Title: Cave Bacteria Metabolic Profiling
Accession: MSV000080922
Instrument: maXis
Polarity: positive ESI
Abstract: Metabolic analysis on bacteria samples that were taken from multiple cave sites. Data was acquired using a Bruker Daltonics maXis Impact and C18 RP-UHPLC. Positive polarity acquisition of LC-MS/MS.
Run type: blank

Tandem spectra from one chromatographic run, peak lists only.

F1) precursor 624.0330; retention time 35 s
622.029;100
540.005;13
477.988;6
558.015;5
393.971;4
455.985;4
475.993;3
351.960;3
624.031;3
415.971;2

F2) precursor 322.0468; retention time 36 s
308.032;100
278.021;75
290.020;67
260.012;52
245.994;47
322.046;42
230.002;28
248.009;20
186.005;18
227.987;15

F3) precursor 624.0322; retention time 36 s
622.029;100
540.006;14
477.987;6
475.993;4
558.016;4
455.986;3
393.969;3
624.032;3
413.976;2
415.972;2

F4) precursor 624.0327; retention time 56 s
622.029;100
540.007;12
477.989;6
558.015;4
475.992;4
393.970;3
455.987;3
541.009;3
624.033;2
413.976;2

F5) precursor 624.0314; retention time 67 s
622.029;100
540.006;13
477.987;5
558.014;4
475.994;4
393.970;4
415.970;3
413.976;2
331.950;2
455.988;2

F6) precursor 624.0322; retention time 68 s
622.029;100
540.005;13
477.990;8
558.016;5
475.994;4
393.970;4
413.975;3
455.987;3
331.954;2
624.032;2

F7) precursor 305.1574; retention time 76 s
305.156;100
73.085;14
234.065;14
130.083;12
137.968;12
237.137;12
126.047;11
180.863;11
172.958;11
195.965;11

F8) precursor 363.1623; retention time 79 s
363.161;100
305.157;17
289.104;16
195.086;15
216.931;14
359.312;14
174.108;13
306.165;13
175.122;13
200.069;12

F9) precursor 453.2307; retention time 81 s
453.230;100
435.219;46
409.173;22
233.067;16
110.068;15
129.103;14
267.092;14
237.073;13
435.282;13
210.120;12

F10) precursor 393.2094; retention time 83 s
393.208;100
329.177;16
309.166;11
329.085;10
347.184;10
307.137;9
169.129;9
129.102;7
149.022;6
110.071;6

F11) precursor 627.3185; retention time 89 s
627.317;100
624.034;11
569.307;9
110.071;9
474.752;6
296.172;6
129.101;6
401.209;5
535.243;5
536.891;5

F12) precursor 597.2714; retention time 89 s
597.269;100
539.267;18
397.190;16
516.193;10
363.180;10
436.671;10
396.030;10
550.037;10
492.223;9
595.309;9

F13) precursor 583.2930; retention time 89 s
583.294;100
226.117;22
525.281;22
227.104;16
120.077;15
286.129;12
217.051;12
129.102;11
134.073;11
386.304;11

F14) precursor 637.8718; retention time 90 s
148.058;100
247.127;88
300.191;79
597.329;78
191.090;72
469.272;65
185.220;62
120.078;60
183.145;57
341.170;57

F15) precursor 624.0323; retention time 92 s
622.029;100
540.006;14
477.988;7
558.016;5
415.971;4
475.992;4
393.971;3
455.986;3
624.033;2
541.009;2

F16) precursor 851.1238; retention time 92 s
157.133;100
185.129;40
247.127;40
173.125;30
370.204;26
368.190;23
622.030;23
185.162;21
287.132;20
201.122;20

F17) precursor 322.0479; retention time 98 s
278.023;100
260.010;82
308.030;76
290.022;66
322.048;66
248.009;37
245.994;36
227.986;26
230.000;24
215.034;18

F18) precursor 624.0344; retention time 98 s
622.029;100
540.005;11
477.988;6
558.014;5
393.972;4
455.988;3
475.993;2
413.980;2
541.008;2
415.971;2

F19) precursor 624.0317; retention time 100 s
622.029;100
540.005;14
558.016;5
477.987;5
475.991;4
455.986;3
393.970;3
624.035;3
541.004;2
415.973;2

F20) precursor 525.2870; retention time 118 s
525.288;100
254.096;11
172.095;11
352.199;8
421.221;8
227.113;8
264.138;8
262.267;8
141.060;8
445.547;8

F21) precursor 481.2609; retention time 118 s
481.263;100
172.093;26
159.088;15
273.153;12
270.099;11
450.217;11
254.098;11
310.998;10
341.189;10
167.124;10

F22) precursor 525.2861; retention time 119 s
525.287;100
303.087;13
196.951;13
229.059;12
250.048;12
352.912;12
273.077;11
119.858;11
406.983;11
187.102;11

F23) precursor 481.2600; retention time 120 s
481.262;100
186.108;12
285.087;10
250.168;9
251.140;9
275.134;9
322.973;8
329.078;8
337.107;8
390.853;8

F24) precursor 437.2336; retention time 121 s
437.233;100
254.094;15
344.929;11
128.073;10
372.214;10
153.018;10
306.986;10
153.067;10
245.010;10
156.070;10

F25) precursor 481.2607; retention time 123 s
481.261;100
172.096;12
221.937;7
135.090;7
228.034;7
374.045;6
110.070;6
335.188;6
233.126;6
212.124;6

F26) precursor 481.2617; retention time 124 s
481.259;100
172.097;13
214.919;11
323.034;11
199.145;10
282.950;10
319.137;10
467.280;10
425.824;10
141.966;9

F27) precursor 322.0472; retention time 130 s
278.021;100
260.010;88
308.032;88
290.021;65
322.047;44
248.009;44
245.999;31
186.008;23
227.984;21
261.013;14

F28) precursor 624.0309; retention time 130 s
622.029;100
540.006;14
477.989;9
558.018;5
393.970;5
475.994;4
455.987;4
624.035;3
351.958;2
413.977;2

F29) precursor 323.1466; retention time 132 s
323.146;100
308.031;61
278.024;59
260.010;52
290.019;37
251.127;29
245.994;22
229.999;13
248.009;13
252.128;11

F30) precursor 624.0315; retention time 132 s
622.029;100
540.006;13
558.015;5
477.988;5
393.971;3
415.972;3
413.977;3
475.993;3
624.031;2
289.943;2

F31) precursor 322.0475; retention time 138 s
278.021;100
260.011;96
308.032;70
290.021;58
322.048;44
248.009;33
186.006;33
215.033;29
309.033;17
261.005;16

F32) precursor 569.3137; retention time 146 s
569.315;100
315.186;18
226.951;17
301.172;14
352.274;13
249.114;12
316.202;12
354.284;12
455.822;12
197.127;12

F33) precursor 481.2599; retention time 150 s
481.262;100
263.198;11
259.122;11
172.097;10
425.139;9
165.923;8
367.222;7
239.057;7
338.769;7
479.226;7

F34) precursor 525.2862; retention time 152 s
525.290;100
184.891;10
309.947;8
173.105;7
523.467;7
321.250;7
346.825;7
381.203;7
205.016;6
523.753;6

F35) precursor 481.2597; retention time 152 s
481.260;100
172.099;15
242.845;11
479.267;10
412.714;8
343.207;8
58.032;8
87.049;8
357.073;8
318.928;7

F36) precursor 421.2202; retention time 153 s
421.219;100
146.983;11
284.963;10
184.890;10
185.017;10
243.082;10
347.151;10
220.048;9
363.157;9
375.030;9

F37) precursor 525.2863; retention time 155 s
525.286;100
301.140;58
302.141;31
249.105;14
523.264;12
173.060;9
212.089;9
249.162;8
101.106;8
278.212;8

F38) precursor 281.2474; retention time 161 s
149.022;100
150.024;21
200.868;11
121.028;10
186.111;9
193.095;9
114.067;9
122.029;9
195.173;8
108.045;8

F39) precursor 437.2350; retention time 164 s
437.235;100
184.889;13
162.905;8
180.940;7
210.114;7
404.101;7
186.111;7
108.053;7
390.283;7
158.078;7

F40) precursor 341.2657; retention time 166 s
341.265;100
179.145;13
191.139;12
249.172;11
198.091;10
273.198;10
283.268;9
290.886;9
111.076;9
239.137;9

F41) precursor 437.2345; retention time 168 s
437.236;100
172.096;11
343.067;8
186.111;7
245.063;7
391.293;7
305.963;7
413.655;7
126.134;7
399.260;7

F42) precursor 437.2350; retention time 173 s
437.236;100
185.889;8
253.119;7
303.242;7
185.128;6
270.308;6
146.105;6
153.094;6
182.892;6
186.113;6

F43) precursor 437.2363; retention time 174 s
437.235;100
121.965;8
346.233;6
189.037;6
435.148;6
301.185;6
199.894;6
186.890;5
101.056;5
133.017;5

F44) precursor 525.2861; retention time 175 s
525.287;100
252.870;25
297.236;17
184.887;15
389.251;10
185.894;9
284.813;9
269.831;9
307.244;9
344.224;9

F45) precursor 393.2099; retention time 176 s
393.208;100
391.283;21
130.083;18
172.097;14
391.257;13
184.891;13
185.158;11
235.014;11
277.162;11
153.907;9

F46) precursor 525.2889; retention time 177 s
525.288;100
172.097;16
184.891;15
128.954;8
107.967;7
109.099;7
348.185;7
356.183;7
190.906;7
431.358;7

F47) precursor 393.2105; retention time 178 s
393.210;100
184.885;19
102.080;14
149.024;13
257.770;13
132.987;12
310.192;11
349.225;11
391.287;11
218.018;11

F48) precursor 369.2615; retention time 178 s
369.260;100
184.889;17
233.180;11
119.087;11
333.335;10
367.210;10
349.306;10
175.030;9
203.182;9
213.017;9

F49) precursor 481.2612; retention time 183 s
481.259;100
147.051;9
172.100;9
343.222;7
258.089;7
182.973;7
284.816;7
342.835;7
97.097;6
140.113;6

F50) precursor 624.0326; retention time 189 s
622.029;100
540.005;13
477.988;8
455.988;6
624.035;4
475.991;4
393.967;4
558.016;4
413.975;3
415.973;3

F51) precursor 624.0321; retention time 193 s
622.029;100
540.004;17
558.018;6
455.989;5
477.990;5
393.971;3
475.990;3
287.943;3
624.037;3
413.980;2

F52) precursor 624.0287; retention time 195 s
622.029;100
540.008;16
477.989;11
393.970;7
558.016;6
455.988;6
331.957;3
475.994;3
624.032;3
541.005;3

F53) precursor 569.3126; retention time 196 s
569.316;100
355.036;13
172.092;12
323.846;11
72.086;10
284.289;10
454.915;10
192.034;9
363.169;9
188.011;9

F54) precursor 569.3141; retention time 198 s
569.313;100
335.248;14
567.292;14
132.973;11
184.886;11
373.250;10
321.065;10
461.049;10
330.848;10
240.085;10

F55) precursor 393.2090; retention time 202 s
393.212;100
174.990;32
162.989;21
189.009;20
194.014;19
270.747;17
313.163;16
239.891;15
174.100;14
151.004;14

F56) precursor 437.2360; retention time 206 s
437.234;100
171.001;15
187.037;11
168.042;11
134.945;10
297.847;10
435.212;10
175.124;10
196.954;10
333.093;10

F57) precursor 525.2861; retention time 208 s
525.288;100
184.886;6
523.358;6
192.064;5
242.831;5
301.094;5
451.170;5
156.020;4
446.286;4
254.101;4

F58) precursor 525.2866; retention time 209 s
525.288;100
184.890;17
172.097;11
381.335;11
398.427;10
280.978;10
186.114;10
444.838;10
484.827;10
166.875;10

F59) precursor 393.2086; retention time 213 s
393.210;100
149.021;19
151.006;14
199.025;13
174.986;12
214.921;11
189.016;10
241.022;10
248.802;9
353.159;9

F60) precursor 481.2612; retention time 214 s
481.263;100
295.819;12
301.201;12
371.796;11
454.080;11
133.028;11
272.155;11
416.243;11
343.126;10
113.110;10

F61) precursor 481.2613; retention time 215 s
481.263;100
254.099;14
185.020;9
254.145;9
172.095;8
265.811;8
405.089;8
143.960;8
332.781;7
433.723;7

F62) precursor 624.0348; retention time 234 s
622.029;100
540.007;15
477.991;6
558.016;5
475.994;4
393.970;4
455.988;4
413.976;3
331.955;3
624.035;3

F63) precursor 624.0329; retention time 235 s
622.029;100
540.005;13
477.989;6
558.016;5
393.970;5
475.995;3
331.953;3
413.979;3
415.973;2
455.984;2

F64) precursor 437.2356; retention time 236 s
437.235;100
336.797;17
327.274;15
274.808;14
329.836;13
74.994;12
332.031;12
308.179;12
344.870;12
293.291;12

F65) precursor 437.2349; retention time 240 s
437.236;100
214.915;19
250.938;19
188.920;19
345.232;15
294.368;14
230.889;14
340.187;12
170.141;12
367.862;12

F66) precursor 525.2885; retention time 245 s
525.286;100
172.091;12
415.095;10
496.176;9
214.918;9
322.167;9
110.072;9
475.306;9
488.959;8
278.972;8

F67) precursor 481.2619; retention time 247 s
481.262;100
230.889;18
214.917;16
178.072;15
362.879;14
441.236;14
245.010;14
271.132;14
292.162;14
352.860;14

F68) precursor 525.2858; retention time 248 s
525.287;100
214.916;22
248.896;20
232.925;14
364.188;14
143.994;13
420.899;13
317.839;13
441.127;13
110.069;12

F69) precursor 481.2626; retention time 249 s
481.262;100
230.886;14
110.071;14
186.895;11
331.206;10
214.916;10
389.699;9
411.668;9
281.821;9
176.992;9

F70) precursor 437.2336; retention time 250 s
437.235;100
186.923;15
267.109;14
309.851;13
110.069;12
309.212;11
151.092;11
420.980;11
312.918;10
383.983;10

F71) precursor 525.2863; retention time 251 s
525.286;100
110.072;29
234.138;19
408.211;17
158.929;16
136.075;16
201.124;16
122.071;15
207.114;13
210.074;13

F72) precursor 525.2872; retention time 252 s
525.286;100
110.071;25
523.253;24
337.101;18
136.074;18
322.668;17
354.804;16
476.768;15
190.001;15
347.177;15

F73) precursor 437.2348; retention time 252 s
437.235;100
330.866;15
313.209;12
225.111;12
233.071;11
207.068;11
244.783;11
294.846;10
197.007;10
158.881;10

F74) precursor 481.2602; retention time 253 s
481.260;100
110.073;16
234.960;14
250.936;13
357.212;12
230.887;11
363.188;11
216.098;11
441.248;10
415.187;10

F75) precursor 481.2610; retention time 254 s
481.261;100
266.915;20
110.069;18
230.891;15
214.918;12
371.677;11
157.095;11
228.178;11
376.876;11
185.174;11

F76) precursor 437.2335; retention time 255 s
437.234;100
110.083;17
175.112;16
322.862;16
211.167;12
323.005;12
414.306;12
306.161;11
309.842;11
204.107;11

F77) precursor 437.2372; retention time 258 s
437.237;100
129.098;34
110.068;21
231.118;17
120.079;17
341.838;15
358.276;15
216.852;15
354.257;15
280.108;14

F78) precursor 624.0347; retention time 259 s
622.029;100
540.005;13
558.017;6
477.991;5
393.970;4
415.973;3
475.994;3
455.987;3
541.007;2
331.955;2

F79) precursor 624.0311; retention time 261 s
622.028;100
540.006;13
477.988;6
558.017;5
393.971;4
475.994;4
624.031;3
455.987;3
415.972;3
541.008;2

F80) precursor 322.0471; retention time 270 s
290.020;100
308.031;86
278.021;74
260.012;50
322.047;49
245.994;48
215.032;27
227.987;22
260.054;18
176.116;18

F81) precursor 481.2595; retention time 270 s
481.261;100
173.137;14
307.823;14
408.211;13
357.219;11
171.110;10
441.126;10
443.157;10
269.110;10
450.786;10

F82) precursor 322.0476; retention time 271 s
308.031;100
278.023;60
260.010;58
290.020;49
322.046;32
215.030;28
248.011;23
230.000;20
227.984;19
245.994;19

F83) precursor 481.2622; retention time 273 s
481.263;100
129.103;23
157.097;20
101.070;18
339.068;16
414.983;15
251.150;14
318.865;13
353.753;13
411.213;12

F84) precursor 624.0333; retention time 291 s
622.029;100
540.006;12
477.990;5
558.014;5
475.993;4
415.968;3
455.987;3
393.969;3
624.033;2
331.952;2

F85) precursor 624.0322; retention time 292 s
622.029;100
540.007;14
477.988;6
455.984;5
558.014;4
393.969;4
475.994;3
413.977;3
624.034;2
541.010;2

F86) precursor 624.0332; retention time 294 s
622.029;100
540.006;12
558.014;5
477.987;5
475.993;4
624.031;4
393.970;4
455.988;3
331.954;2
415.972;2

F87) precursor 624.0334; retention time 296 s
622.029;100
540.006;14
477.989;6
558.016;5
393.969;4
475.993;3
455.984;3
415.973;3
624.031;2
413.977;2

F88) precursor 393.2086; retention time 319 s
393.209;100
327.160;12
329.173;10
309.155;9
347.190;8
267.079;7
150.024;7
165.029;6
149.025;6
325.152;6

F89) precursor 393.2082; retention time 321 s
393.209;100
309.148;10
311.161;10
327.160;9
329.173;8
243.103;7
307.137;7
325.144;7
149.020;6
330.186;6

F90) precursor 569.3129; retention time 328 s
569.315;100
129.104;12
245.074;7
331.214;6
396.077;6
337.105;6
469.065;6
560.398;6
244.811;5
136.850;5

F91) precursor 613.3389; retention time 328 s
613.339;100
129.101;10
197.123;9
173.126;7
201.119;7
158.081;6
488.836;6
276.144;5
311.804;5
147.080;5

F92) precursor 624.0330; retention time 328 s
622.029;100
540.004;13
477.990;6
558.014;5
393.970;4
475.995;3
415.974;3
455.986;3
624.034;3
541.006;2

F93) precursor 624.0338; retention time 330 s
622.029;100
540.005;15
477.988;6
558.016;5
455.988;4
393.970;4
415.973;3
624.034;3
413.975;2
475.993;2

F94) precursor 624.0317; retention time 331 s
622.029;100
540.005;12
477.988;6
558.016;5
475.991;4
331.952;3
455.986;3
415.972;3
393.968;3
624.032;3

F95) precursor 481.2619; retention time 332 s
481.261;100
172.098;21
341.236;17
433.921;17
224.797;16
340.172;15
328.974;14
222.114;13
439.196;13
428.465;13

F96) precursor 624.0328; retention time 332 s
622.028;100
540.005;11
477.987;6
558.014;4
393.971;3
455.986;3
415.970;3
475.995;3
624.032;3
413.976;2

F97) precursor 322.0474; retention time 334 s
308.032;100
260.010;83
278.023;79
245.992;59
290.022;56
322.048;31
215.032;20
183.008;19
185.897;16
248.009;15

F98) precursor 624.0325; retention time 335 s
622.028;100
540.006;14
558.016;6
477.988;5
393.970;3
475.993;3
455.986;3
624.029;3
415.973;3
331.953;2

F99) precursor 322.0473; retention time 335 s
308.031;100
290.020;88
278.019;85
260.013;69
322.049;35
248.011;29
245.994;26
227.983;23
215.988;22
235.072;18

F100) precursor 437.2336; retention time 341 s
437.232;100
208.122;20
166.064;15
172.095;14
312.682;13
254.157;12
343.030;12
372.689;12
81.109;12
335.168;12

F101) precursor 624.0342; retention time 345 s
622.029;100
540.005;14
393.970;6
477.988;6
558.014;4
624.029;4
413.979;3
455.987;3
475.993;3
415.970;2

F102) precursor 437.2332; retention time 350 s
437.238;100
181.101;17
209.976;14
367.817;14
366.978;14
112.995;13
350.154;13
257.037;12
335.171;12
130.061;12

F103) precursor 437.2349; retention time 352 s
437.237;100
132.950;15
129.103;15
107.089;13
191.954;13
328.023;13
292.047;11
186.135;11
141.964;11
333.271;11

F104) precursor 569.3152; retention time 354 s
569.312;100
332.219;12
157.165;11
189.820;11
287.098;11
429.078;11
331.296;10
334.110;10
390.095;10
253.088;10

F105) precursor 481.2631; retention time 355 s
481.261;100
102.052;10
411.459;10
479.297;9
158.081;9
120.078;8
250.190;8
251.141;8
398.193;8
355.891;8

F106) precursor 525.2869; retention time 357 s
525.288;100
244.127;13
146.050;12
297.171;11
363.188;11
109.106;11
312.929;10
209.092;10
316.890;10
361.247;10

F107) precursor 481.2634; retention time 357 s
481.260;100
172.096;15
177.116;9
217.989;8
269.006;8
322.855;8
127.083;8
188.028;7
323.156;7
416.044;7

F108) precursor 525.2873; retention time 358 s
525.287;100
172.114;12
172.093;12
260.118;9
378.077;8
269.013;8
333.954;7
429.152;7
142.967;7
345.228;7

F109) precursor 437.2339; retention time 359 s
437.234;100
212.090;17
136.114;10
148.988;10
376.193;9
139.967;9
149.131;9
276.081;9
318.169;9
420.157;9

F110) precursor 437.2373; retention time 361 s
437.235;100
313.206;18
311.219;12
257.097;12
119.087;11
87.023;11
162.105;11
313.231;11
302.040;10
127.170;10

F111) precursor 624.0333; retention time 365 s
622.029;100
540.005;13
477.989;6
558.015;5
393.973;4
475.990;4
624.038;3
478.982;2
331.951;2
415.970;2

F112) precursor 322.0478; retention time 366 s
278.022;100
308.034;76
215.032;55
322.048;53
260.010;49
290.020;43
245.993;43
248.008;21
227.983;17
229.998;15

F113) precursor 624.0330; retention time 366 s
622.029;100
540.004;13
558.016;6
477.990;5
475.991;4
393.968;4
413.976;3
624.034;3
331.953;2
541.013;2

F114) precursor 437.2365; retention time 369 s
437.235;100
208.050;11
314.133;9
338.890;9
245.069;9
298.170;9
369.099;9
137.924;9
229.077;8
277.166;7

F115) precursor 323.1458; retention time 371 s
260.010;100
278.023;85
308.031;75
323.148;75
290.022;46
245.996;45
227.984;28
251.124;23
201.021;21
229.997;18

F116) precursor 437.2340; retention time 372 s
437.233;100
159.012;9
205.019;9
289.065;9
359.033;8
97.990;8
134.998;8
177.031;8
392.876;8
172.094;8

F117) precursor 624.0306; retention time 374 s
622.029;100
540.005;13
477.988;6
558.018;5
455.987;4
393.971;4
475.994;4
624.037;4
415.968;4
413.977;3

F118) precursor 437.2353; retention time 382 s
437.236;100
172.092;13
316.179;8
160.971;8
357.028;8
273.140;8
301.169;8
212.093;8
317.216;8
158.999;7
